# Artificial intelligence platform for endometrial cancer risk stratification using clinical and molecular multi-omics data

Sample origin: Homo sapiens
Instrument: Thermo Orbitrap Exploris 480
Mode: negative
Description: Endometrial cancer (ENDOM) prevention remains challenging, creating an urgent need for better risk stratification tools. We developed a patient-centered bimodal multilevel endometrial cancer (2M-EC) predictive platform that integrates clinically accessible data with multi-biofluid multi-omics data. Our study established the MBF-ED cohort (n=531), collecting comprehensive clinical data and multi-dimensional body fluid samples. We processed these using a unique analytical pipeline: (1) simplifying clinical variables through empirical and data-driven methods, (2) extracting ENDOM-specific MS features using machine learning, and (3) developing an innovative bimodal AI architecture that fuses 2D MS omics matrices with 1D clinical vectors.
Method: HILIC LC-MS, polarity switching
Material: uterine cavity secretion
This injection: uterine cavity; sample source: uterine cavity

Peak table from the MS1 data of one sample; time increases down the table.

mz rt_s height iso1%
184.002 401 1.9e6 -
116.929 401 1.4e6 -
348.008 401 1.3e6 -
375.019 401 1.1e6 -
167.044 401 9.4e5 -
239.040 401 6.5e5 -
230.039 401 4.6e5 -
336.079 401 2.5e5 -
74.025 401 3.0e6 -
337.063 401 2.3e6 12
315.081 401 2.3e6 -
150.042 401 1.4e6 -
214.049 401 1.3e6 -
172.958 401 1.2e6 -
290.023 401 1.0e6 -
383.117 401 8.3e5 -
98.025 401 8.2e5 -
182.022 401 8.2e5 -
124.007 401 6.8e5 -
182.032 401 6.0e5 -
196.994 401 5.9e5 -
208.020 401 5.3e5 -
617.978 401 5.2e5 -
190.037 401 4.4e5 -
147.043 401 4.0e5 -
305.997 401 3.7e5 -
552.008 401 3.5e5 -
100.934 401 3.5e5 -
402.040 401 3.0e5 -
111.031 401 2.6e5 -
358.061 401 2.6e5 -
139.026 401 2.6e5 -
228.049 402 2.5e6 11
75.009 402 1.2e6 -
430.011 402 1.2e6 -
523.051 402 1.2e6 -
793.021 402 6.4e5 -
307.115 402 4.2e5 -
94.981 402 4.0e5 -
711.018 402 3.8e5 -
